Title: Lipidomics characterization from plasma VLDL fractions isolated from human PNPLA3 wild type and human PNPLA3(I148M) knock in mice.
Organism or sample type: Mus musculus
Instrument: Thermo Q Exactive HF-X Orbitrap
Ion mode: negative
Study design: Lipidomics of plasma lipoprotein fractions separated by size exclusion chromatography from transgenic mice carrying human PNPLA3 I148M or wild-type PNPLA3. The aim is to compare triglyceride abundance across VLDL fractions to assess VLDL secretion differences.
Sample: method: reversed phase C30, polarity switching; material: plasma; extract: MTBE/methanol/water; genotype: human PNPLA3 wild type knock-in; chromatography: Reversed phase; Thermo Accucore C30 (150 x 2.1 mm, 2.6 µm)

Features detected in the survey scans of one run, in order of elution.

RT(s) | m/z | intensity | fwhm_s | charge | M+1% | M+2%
366 | 236.930 | 1.5e5 | 7 | - | - | -
366 | 362.876 | 1.4e5 | 9 | - | - | -
367 | 582.378 | 8.0e4 | 12 | - | - | -
368 | 490.858 | 6.5e4 | 11 | - | - | -
369 | 224.868 | 7.0e4 | 7 | - | - | -
372 | 230.956 | 7.3e4 | 20 | - | - | -
372 | 325.184 | 6.4e4 | 9 | - | - | -
374 | 251.092 | 7.5e4 | 39 | - | - | -
374 | 248.933 | 8.0e4 | 9 | - | - | -
374 | 369.878 | 6.7e4 | 34 | - | - | -
375 | 249.118 | 7.7e4 | 106 | - | - | -
375 | 508.893 | 6.3e4 | 47 | - | - | -
376 | 249.006 | 2.7e5 | 13 | - | - | -
376 | 210.884 | 1.5e5 | 4 | - | - | -
378 | 249.964 | 7.2e4 | 12 | - | - | -
379 | 227.028 | 6.9e4 | 10 | - | - | -
380 | 242.176 | 7.0e4 | 6 | - | - | -
381 | 248.949 | 2.0e5 | 26 | - | - | -
382 | 224.871 | 1.2e5 | 13 | - | - | -
386 | 249.214 | 6.3e4 | 13 | - | - | -
388 | 248.945 | 2.4e5 | 10 | - | - | -
388 | 294.954 | 7.8e4 | 12 | - | - | -
389 | 249.007 | 2.8e5 | 10 | - | - | -
389 | 210.884 | 7.7e4 | 10 | - | - | -
390 | 249.023 | 1.6e5 | 28 | - | - | -
390 | 668.842 | 1.1e5 | 12 | - | - | -
390 | 248.831 | 1.1e5 | 104 | - | - | -
390 | 542.853 | 9.8e4 | 55 | - | - | -
390 | 508.894 | 9.7e4 | 47 | - | - | -
390 | 838.949 | 8.8e4 | 20 | - | - | -
390 | 844.948 | 7.3e4 | 23 | - | - | -
390 | 243.061 | 6.6e4 | 12 | - | - | -
391 | 536.929 | 2.1e5 | 32 | - | - | -
391 | 500.907 | 1.4e5 | 83 | - | - | -
391 | 484.955 | 1.4e5 | 44 | - | - | -
391 | 632.884 | 8.5e4 | 44 | - | - | -
391 | 504.877 | 6.6e4 | 15 | - | - | -
392 | 574.885 | 2.4e5 | 75 | - | - | -
392 | 470.939 | 2.1e5 | 84 | - | - | -
392 | 550.945 | 1.8e5 | 30 | - | - | -
392 | 552.943 | 1.5e5 | 71 | - | - | -
392 | 634.880 | 1.3e5 | 6 | - | - | -
392 | 600.919 | 1.0e5 | 27 | - | - | -
392 | 548.948 | 7.6e4 | 17 | - | - | -
392 | 212.965 | 6.4e4 | 10 | - | - | -
393 | 588.900 | 2.9e5 | 92 | - | - | -
393 | 504.901 | 2.8e5 | 96 | - | - | -
393 | 552.877 | 2.3e5 | 79 | - | - | -
393 | 538.927 | 2.1e5 | 32 | - | - | -
393 | 624.859 | 1.7e5 | 22 | - | - | -
393 | 482.958 | 1.5e5 | 86 | - | - | -
393 | 224.868 | 1.5e5 | 18 | - | - | -
393 | 582.909 | 1.4e5 | 26 | - | - | -
393 | 658.820 | 1.2e5 | 21 | - | - | -
393 | 249.964 | 1.1e5 | 6 | - | - | -
393 | 540.924 | 1.0e5 | 36 | - | - | -
393 | 250.980 | 6.8e4 | 10 | - | - | -
393 | 590.832 | 6.0e4 | 27 | - | - | -
394 | 502.903 | 2.8e5 | 78 | - | - | -
394 | 534.932 | 1.4e5 | 36 | - | - | -
394 | 585.910 | 7.5e4 | 13 | - | - | -
394 | 602.917 | 6.5e4 | 5 | - | - | -
395 | 623.865 | 8.3e4 | 14 | - | - | -
395 | 393.943 | 7.6e4 | 32 | - | - | -
396 | 458.895 | 1.1e5 | 35 | - | - | -
396 | 548.883 | 6.1e4 | 14 | - | - | -
397 | 477.305 | 9.2e4 | 7 | - | - | -
397 | 376.068 | 6.3e4 | 7 | - | - | -
398 | 248.941 | 2.9e5 | 21 | - | - | -
398 | 248.730 | 1.0e5 | 29 | - | - | -
398 | 249.214 | 7.7e4 | 7 | - | - | -
398 | 505.904 | 6.7e4 | 12 | - | - | -
398 | 248.932 | 9.6e4 | 9 | - | - | -
399 | 688.787 | 1.1e5 | 19 | - | - | -
399 | 626.856 | 9.7e4 | 13 | - | - | -
399 | 619.870 | 7.3e4 | 16 | - | - | -
399 | 334.026 | 6.7e4 | 37 | - | - | -
400 | 654.826 | 2.5e5 | 91 | 1 | 27 | 97
400 | 247.796 | 1.1e5 | 85 | - | - | -
401 | 518.916 | 2.8e5 | 82 | - | - | -
401 | 652.829 | 1.8e5 | 67 | - | - | -
401 | 640.810 | 1.8e5 | 23 | - | - | -
401 | 638.813 | 1.4e5 | 28 | - | - | -
401 | 610.843 | 1.4e5 | 30 | - | - | -
401 | 584.841 | 9.8e4 | 27 | - | - | -
401 | 325.184 | 9.6e4 | 68 | - | - | -
401 | 540.834 | 7.4e4 | 14 | - | - | -
401 | 692.781 | 7.1e4 | 23 | - | - | -
401 | 534.867 | 6.6e4 | 4 | - | - | -
402 | 210.884 | 1.4e5 | 6 | - | - | -
402 | 666.845 | 8.8e4 | 26 | - | - | -
402 | 480.961 | 8.0e4 | 67 | - | - | -
402 | 354.302 | 7.5e4 | 7 | - | - | -
402 | 572.822 | 7.4e4 | 17 | - | - | -
402 | 424.888 | 7.2e4 | 7 | - | - | -
402 | 201.099 | 6.3e4 | 28 | - | - | -
402 | 378.932 | 6.0e4 | 12 | - | - | -
403 | 642.807 | 1.5e5 | 55 | - | - | -
403 | 636.878 | 1.1e5 | 25 | - | - | -
403 | 607.852 | 9.0e4 | 7 | - | - | -
403 | 460.892 | 7.8e4 | 43 | - | - | -
404 | 604.852 | 2.6e5 | 74 | - | - | -
404 | 468.942 | 2.5e5 | 55 | - | - | -
404 | 590.898 | 1.2e5 | 34 | - | - | -
404 | 650.832 | 7.8e4 | 14 | - | - | -
405 | 568.893 | 1.7e5 | 77 | - | - | -
405 | 536.864 | 1.6e5 | 72 | - | - | -
405 | 586.838 | 1.2e5 | 86 | - | - | -
405 | 249.964 | 9.7e4 | 12 | - | - | -
405 | 722.463 | 9.0e4 | 9 | - | - | -
405 | 236.930 | 6.3e4 | 16 | - | - | -
405 | 550.880 | 1.6e5 | 69 | - | - | -
406 | 588.835 | 9.5e4 | 40 | - | - | -
407 | 506.897 | 2.0e5 | 84 | - | - | -
407 | 299.098 | 6.6e4 | 20 | - | - | -
407 | 343.124 | 6.2e4 | 5 | - | - | -
407 | 285.909 | 6.0e4 | 7 | - | - | -
408 | 608.846 | 2.4e5 | 76 | - | - | -
408 | 494.853 | 7.6e4 | 75 | - | - | -
408 | 506.872 | 7.3e4 | 29 | - | - | -
408 | 548.883 | 6.7e4 | 16 | - | - | -
408 | 467.949 | 6.0e4 | 19 | - | - | -
409 | 248.944 | 2.9e5 | 30 | - | - | -
409 | 248.997 | 2.7e5 | 74 | - | - | -
409 | 538.861 | 1.9e5 | 88 | - | - | -
409 | 571.893 | 7.7e4 | 26 | - | - | -
410 | 554.874 | 2.2e5 | 21 | - | - | -
410 | 249.964 | 1.2e5 | 4 | - | - | -
410 | 514.922 | 1.1e5 | 68 | - | - | -
411 | 644.804 | 8.9e4 | 86 | - | - | -
411 | 384.948 | 6.8e4 | 75 | - | - | -
411 | 212.965 | 6.2e4 | 11 | - | - | -
413 | 492.856 | 9.8e4 | 74 | - | - | -
413 | 572.822 | 5.9e4 | 14 | - | - | -
414 | 554.939 | 8.8e4 | 67 | - | - | -
414 | 737.583 | 5.9e4 | 12 | - | - | -
415 | 248.949 | 2.3e5 | 8 | - | - | -
415 | 249.964 | 8.4e4 | 6 | - | - | -
415 | 249.120 | 7.0e4 | 10 | - | - | -
416 | 466.945 | 1.1e5 | 55 | - | - | -
416 | 534.867 | 8.3e4 | 5 | - | - | -
419 | 249.964 | 1.0e5 | 6 | - | - | -
419 | 571.894 | 7.5e4 | 7 | - | - | -
419 | 472.912 | 6.4e4 | 21 | - | - | -
420 | 224.871 | 1.0e5 | 17 | - | - | -
420 | 256.955 | 7.4e4 | 9 | - | - | -
420 | 249.214 | 6.2e4 | 9 | - | - | -
421 | 248.730 | 1.2e5 | 32 | - | - | -
421 | 666.847 | 7.2e4 | 6 | - | - | -
422 | 294.954 | 8.9e4 | 20 | - | - | -
422 | 506.872 | 9.9e4 | 52 | - | - | -
423 | 596.395 | 1.2e5 | 10 | - | - | -
423 | 514.894 | 1.2e5 | 10 | - | - | -
423 | 372.114 | 8.0e4 | 54 | - | - | -
425 | 249.119 | 9.3e4 | 22 | - | - | -
425 | 574.819 | 7.2e4 | 12 | - | - | -
426 | 556.872 | 9.4e4 | 105 | - | - | -
426 | 304.914 | 6.8e4 | 13 | - | - | -
426 | 415.925 | 6.3e4 | 13 | - | - | -
427 | 248.827 | 9.3e4 | 17 | - | - | -
427 | 334.027 | 7.8e4 | 25 | - | - | -
427 | 212.965 | 6.9e4 | 38 | - | - | -
427 | 299.098 | 6.6e4 | 14 | - | - | -
428 | 472.936 | 1.1e5 | 53 | - | - | -
428 | 470.913 | 6.5e4 | 11 | - | - | -
430 | 573.891 | 8.9e4 | 60 | - | - | -
430 | 490.859 | 7.3e4 | 53 | - | - | -
430 | 343.124 | 6.7e4 | 48 | - | - | -
430 | 616.871 | 1.3e5 | 69 | - | - | -
430 | 249.117 | 1.2e5 | 53 | - | - | -
431 | 576.883 | 1.2e5 | 27 | - | - | -
431 | 208.073 | 8.9e4 | 85 | - | - | -
431 | 548.948 | 5.9e4 | 6 | - | - | -
432 | 346.997 | 1.0e5 | 31 | - | - | -
432 | 542.854 | 7.9e4 | 24 | - | - | -
433 | 249.964 | 1.2e5 | 8 | - | - | -
433 | 467.949 | 7.9e4 | 52 | - | - | -
434 | 581.363 | 1.4e5 | 5 | - | - | -
434 | 533.293 | 1.2e5 | 6 | - | - | -
434 | 294.954 | 1.0e5 | 14 | - | - | -
434 | 601.280 | 9.3e4 | 4 | - | - | -
434 | 692.781 | 7.1e4 | 14 | - | - | -
435 | 248.937 | 1.6e5 | 10 | - | - | -
435 | 572.822 | 7.7e4 | 20 | - | - | -
436 | 399.960 | 6.6e4 | 39 | - | - | -
436 | 838.949 | 6.2e4 | 16 | - | - | -
437 | 602.854 | 1.3e5 | 21 | - | - | -
438 | 516.919 | 2.5e5 | 91 | - | - | -
438 | 486.952 | 1.1e5 | 16 | - | - | -
438 | 456.898 | 1.1e5 | 73 | - | - | -
439 | 248.831 | 1.1e5 | 47 | - | - | -
439 | 621.868 | 9.4e4 | 25 | - | - | -
439 | 736.586 | 9.0e4 | 63 | - | - | -
439 | 504.877 | 8.1e4 | 51 | - | - | -
440 | 762.602 | 1.3e5 | 36 | - | - | -
440 | 522.910 | 1.1e5 | 78 | - | - | -
440 | 249.964 | 9.7e4 | 21 | - | - | -
440 | 587.907 | 7.7e4 | 25 | - | - | -
440 | 330.112 | 7.7e4 | 20 | - | - | -
440 | 605.855 | 6.9e4 | 17 | - | - | -
441 | 690.784 | 1.0e5 | 111 | - | - | -
441 | 244.114 | 7.2e4 | 43 | - | - | -
441 | 299.098 | 6.3e4 | 6 | - | - | -
442 | 735.583 | 1.6e5 | 32 | - | - | -
442 | 727.650 | 9.7e4 | 17 | - | - | -
442 | 250.980 | 7.3e4 | 60 | - | - | -
442 | 472.911 | 6.8e4 | 12 | - | - | -
442 | 626.856 | 6.1e4 | 16 | - | - | -
443 | 316.948 | 2.2e5 | 42 | - | - | -
443 | 249.009 | 2.0e5 | 19 | - | - | -
443 | 514.894 | 1.1e5 | 97 | - | - | -
443 | 794.634 | 7.4e4 | 25 | - | - | -
443 | 763.604 | 6.7e4 | 11 | - | - | -
444 | 636.878 | 8.5e4 | 66 | - | - | -
444 | 602.917 | 6.1e4 | 15 | - | - | -
445 | 670.839 | 8.1e4 | 12 | - | - | -
446 | 248.997 | 2.9e5 | 51 | - | - | -
446 | 540.858 | 1.6e5 | 84 | - | - | -
447 | 224.867 | 1.3e5 | 45 | - | - | -
447 | 600.919 | 7.0e4 | 24 | - | - | -
448 | 248.828 | 9.2e4 | 19 | - | - | -
448 | 544.847 | 6.2e4 | 7 | - | - | -
449 | 414.985 | 6.0e4 | 8 | - | - | -
450 | 372.127 | 6.1e4 | 5 | - | - | -
451 | 367.135 | 1.0e5 | 17 | - | - | -
454 | 743.596 | 1.0e5 | 72 | - | - | -
454 | 598.922 | 8.5e4 | 74 | - | - | -
454 | 490.859 | 7.2e4 | 19 | - | - | -
455 | 688.787 | 1.1e5 | 34 | - | - | -
455 | 256.955 | 7.1e4 | 21 | - | - | -
455 | 737.582 | 6.8e4 | 10 | - | - | -
455 | 584.841 | 6.3e4 | 19 | - | - | -
456 | 262.990 | 1.0e5 | 60 | - | - | -
457 | 248.949 | 2.4e5 | 43 | - | - | -
457 | 224.868 | 1.4e5 | 11 | - | - | -
457 | 285.909 | 7.3e4 | 5 | - | - | -
457 | 334.026 | 7.1e4 | 23 | - | - | -
458 | 219.098 | 8.8e4 | 80 | - | - | -
458 | 249.964 | 8.3e4 | 15 | - | - | -
458 | 573.891 | 8.0e4 | 10 | - | - | -
458 | 838.949 | 7.6e4 | 8 | - | - | -
458 | 248.730 | 7.0e4 | 5 | - | - | -
459 | 378.919 | 2.0e5 | 40 | - | - | -
459 | 263.985 | 1.8e5 | 59 | - | - | -
460 | 249.002 | 3.0e5 | 37 | - | - | -
460 | 403.093 | 6.5e4 | 14 | - | - | -
461 | 248.895 | 1.3e5 | 8 | - | - | -
461 | 542.853 | 6.2e4 | 19 | - | - | -
461 | 301.525 | 5.9e4 | 10 | - | - | -
462 | 793.630 | 1.3e5 | 10 | - | - | -
463 | 372.114 | 9.0e4 | 43 | - | - | -
463 | 670.838 | 6.8e4 | 17 | - | - | -
463 | 253.145 | 6.8e4 | 24 | - | - | -
465 | 666.846 | 7.8e4 | 39 | - | - | -
465 | 492.856 | 7.7e4 | 46 | - | - | -
466 | 838.949 | 7.9e4 | 5 | - | - | -
467 | 357.064 | 6.3e4 | 8 | - | - | -
470 | 203.020 | 1.2e5 | 13 | - | - | -
471 | 359.108 | 9.3e4 | 146 | - | - | -
472 | 249.118 | 9.9e4 | 10 | - | - | -
472 | 736.587 | 8.1e4 | 11 | - | - | -
473 | 726.646 | 2.1e5 | 83 | - | - | -
474 | 248.932 | 1.1e5 | 6 | - | - | -
474 | 576.883 | 6.3e4 | 4 | - | - | -
475 | 514.921 | 9.3e4 | 68 | - | - | -
475 | 367.135 | 6.1e4 | 7 | - | - | -
476 | 243.060 | 9.4e4 | 68 | - | - | -
476 | 248.730 | 8.8e4 | 27 | - | - | -
477 | 362.941 | 8.6e4 | 34 | - | - | -
478 | 249.964 | 9.9e4 | 22 | - | - | -
478 | 201.099 | 8.9e4 | 50 | - | - | -
480 | 224.865 | 1.3e5 | 19 | - | - | -
480 | 727.649 | 7.3e4 | 26 | - | - | -
481 | 466.945 | 8.6e4 | 57 | - | - | -
482 | 325.184 | 8.0e4 | 29 | - | - | -
482 | 586.838 | 7.4e4 | 15 | - | - | -
483 | 343.124 | 6.3e4 | 12 | - | - | -
484 | 212.979 | 1.1e5 | 79 | - | - | -
484 | 250.980 | 7.8e4 | 31 | - | - | -
484 | 540.924 | 7.9e4 | 12 | - | - | -
484 | 299.098 | 7.3e4 | 7 | - | - | -
484 | 357.064 | 5.9e4 | 10 | - | - | -
485 | 838.948 | 7.6e4 | 12 | - | - | -
485 | 236.930 | 6.6e4 | 24 | - | - | -
486 | 227.028 | 7.1e4 | 10 | - | - | -
486 | 372.127 | 6.5e4 | 8 | - | - | -
486 | 506.872 | 6.2e4 | 17 | - | - | -
487 | 294.954 | 7.9e4 | 4 | - | - | -
487 | 317.097 | 7.0e4 | 11 | - | - | -
490 | 304.914 | 6.7e4 | 10 | - | - | -
491 | 522.910 | 6.7e4 | 8 | - | - | -
492 | 248.828 | 1.0e5 | 21 | - | - | -
492 | 372.127 | 6.6e4 | 15 | - | - | -
492 | 249.120 | 8.5e4 | 6 | - | - | -
492 | 736.586 | 6.8e4 | 23 | - | - | -
493 | 325.184 | 9.7e4 | 15 | - | - | -
493 | 472.936 | 9.0e4 | 46 | - | - | -
493 | 249.964 | 6.8e4 | 5 | - | - | -
496 | 493.337 | 1.6e5 | 7 | - | - | -
496 | 212.965 | 7.5e4 | 27 | - | - | -
496 | 253.145 | 6.8e4 | 11 | - | - | -
496 | 556.872 | 6.0e4 | 6 | - | - | -
497 | 244.114 | 7.7e4 | 57 | - | - | -
497 | 208.072 | 6.2e4 | 11 | - | - | -
497 | 456.898 | 5.9e4 | 21 | - | - | -
499 | 249.964 | 9.3e4 | 6 | - | - | -
499 | 588.836 | 6.9e4 | 15 | - | - | -
499 | 384.948 | 6.4e4 | 42 | - | - | -
501 | 224.865 | 1.3e5 | 18 | - | - | -
501 | 249.117 | 9.7e4 | 11 | - | - | -
501 | 339.904 | 9.6e4 | 13 | - | - | -
501 | 576.882 | 8.7e4 | 6 | - | - | -
501 | 343.124 | 8.4e4 | 35 | - | - | -
501 | 250.980 | 7.7e4 | 25 | - | - | -
501 | 586.838 | 6.7e4 | 7 | - | - | -
502 | 267.068 | 8.5e4 | 10 | - | - | -
502 | 467.948 | 8.1e4 | 9 | - | - | -
502 | 393.943 | 6.6e4 | 13 | - | - | -
503 | 482.957 | 1.1e5 | 34 | - | - | -
503 | 838.948 | 8.9e4 | 22 | - | - | -
503 | 299.098 | 7.5e4 | 8 | - | - | -
503 | 317.096 | 6.8e4 | 19 | - | - | -
504 | 590.898 | 8.4e4 | 41 | - | - | -
504 | 362.941 | 7.2e4 | 36 | - | - | -
504 | 688.786 | 6.4e4 | 5 | - | - | -
505 | 249.964 | 9.1e4 | 5 | - | - | -
505 | 540.924 | 7.9e4 | 33 | - | - | -
505 | 334.026 | 7.5e4 | 29 | - | - | -
505 | 616.871 | 7.4e4 | 39 | - | - | -
505 | 773.642 | 6.8e4 | 12 | - | - | -
506 | 230.041 | 8.1e4 | 61 | - | - | -
506 | 472.912 | 6.6e4 | 16 | - | - | -
506 | 443.151 | 6.5e4 | 9 | - | - | -
507 | 534.931 | 8.6e4 | 19 | - | - | -
507 | 330.112 | 8.3e4 | 21 | - | - | -
507 | 376.068 | 6.8e4 | 11 | - | - | -
507 | 548.948 | 6.0e4 | 8 | - | - | -
507 | 500.906 | 8.0e4 | 30 | - | - | -
507 | 357.065 | 6.0e4 | 8 | - | - | -
509 | 249.964 | 8.2e4 | 4 | - | - | -
509 | 253.145 | 6.4e4 | 6 | - | - | -
510 | 224.868 | 1.3e5 | 42 | - | - | -
510 | 248.828 | 8.9e4 | 14 | - | - | -
512 | 249.010 | 1.4e5 | 9 | - | - | -
512 | 415.925 | 6.4e4 | 6 | - | - | -
513 | 267.068 | 6.0e4 | 13 | - | - | -
514 | 294.954 | 9.1e4 | 29 | - | - | -
514 | 414.124 | 5.9e4 | 8 | - | - | -
515 | 642.807 | 1.1e5 | 19 | - | - | -
515 | 372.127 | 7.1e4 | 7 | - | - | -
517 | 403.093 | 9.6e4 | 22 | - | - | -
517 | 249.964 | 8.3e4 | 14 | - | - | -
517 | 638.813 | 7.4e4 | 19 | - | - | -
518 | 231.048 | 6.5e4 | 8 | - | - | -
519 | 208.073 | 7.6e4 | 20 | - | - | -
521 | 249.119 | 8.2e4 | 9 | - | - | -
522 | 762.536 | 1.7e5 | 7 | - | - | -
522 | 248.937 | 1.6e5 | 9 | - | - | -
522 | 248.928 | 6.5e4 | 10 | - | - | -
523 | 339.904 | 6.3e4 | 16 | - | - | -
526 | 243.060 | 7.8e4 | 47 | - | - | -
527 | 353.955 | 8.9e4 | 27 | - | - | -
527 | 248.730 | 8.8e4 | 12 | - | - | -
527 | 249.214 | 6.6e4 | 6 | - | - | -
529 | 294.954 | 6.4e4 | 7 | - | - | -
530 | 267.068 | 8.2e4 | 11 | - | - | -
530 | 403.093 | 6.6e4 | 10 | - | - | -
531 | 224.864 | 1.3e5 | 13 | - | - | -
531 | 325.185 | 1.0e5 | 24 | - | - | -
531 | 244.114 | 9.1e4 | 30 | - | - | -
531 | 249.116 | 8.2e4 | 8 | - | - | -
531 | 500.907 | 6.9e4 | 18 | - | - | -
531 | 634.882 | 6.4e4 | 6 | - | - | -
533 | 250.980 | 8.4e4 | 12 | - | - | -
534 | 602.854 | 8.8e4 | 20 | - | - | -
534 | 610.843 | 7.7e4 | 26 | - | - | -
534 | 456.898 | 6.9e4 | 4 | - | - | -
534 | 343.124 | 6.6e4 | 12 | - | - | -
534 | 582.882 | 6.1e4 | 12 | - | - | -
535 | 231.048 | 7.1e4 | 11 | - | - | -
535 | 688.958 | 6.5e4 | 12 | - | - | -
537 | 330.112 | 7.3e4 | 21 | - | - | -
537 | 638.813 | 6.4e4 | 10 | - | - | -
538 | 280.090 | 6.4e4 | 12 | - | - | -
538 | 334.026 | 6.0e4 | 9 | - | - | -
538 | 249.964 | 8.4e4 | 18 | - | - | -
538 | 248.730 | 7.2e4 | 4 | - | - | -
539 | 534.932 | 6.5e4 | 21 | - | - | -
539 | 642.806 | 6.5e4 | 20 | - | - | -
539 | 346.997 | 6.4e4 | 15 | - | - | -
540 | 367.135 | 8.4e4 | 28 | - | - | -
541 | 249.010 | 1.4e5 | 13 | - | - | -
541 | 466.944 | 7.2e4 | 14 | - | - | -
541 | 840.945 | 6.1e4 | 18 | - | - | -
542 | 249.964 | 7.7e4 | 5 | - | - | -
544 | 248.831 | 9.3e4 | 11 | - | - | -
544 | 500.906 | 8.2e4 | 12 | - | - | -
545 | 560.876 | 2.6e5 | 14 | - | - | -
546 | 236.930 | 7.8e4 | 47 | - | - | -
546 | 253.145 | 6.5e4 | 25 | - | - | -
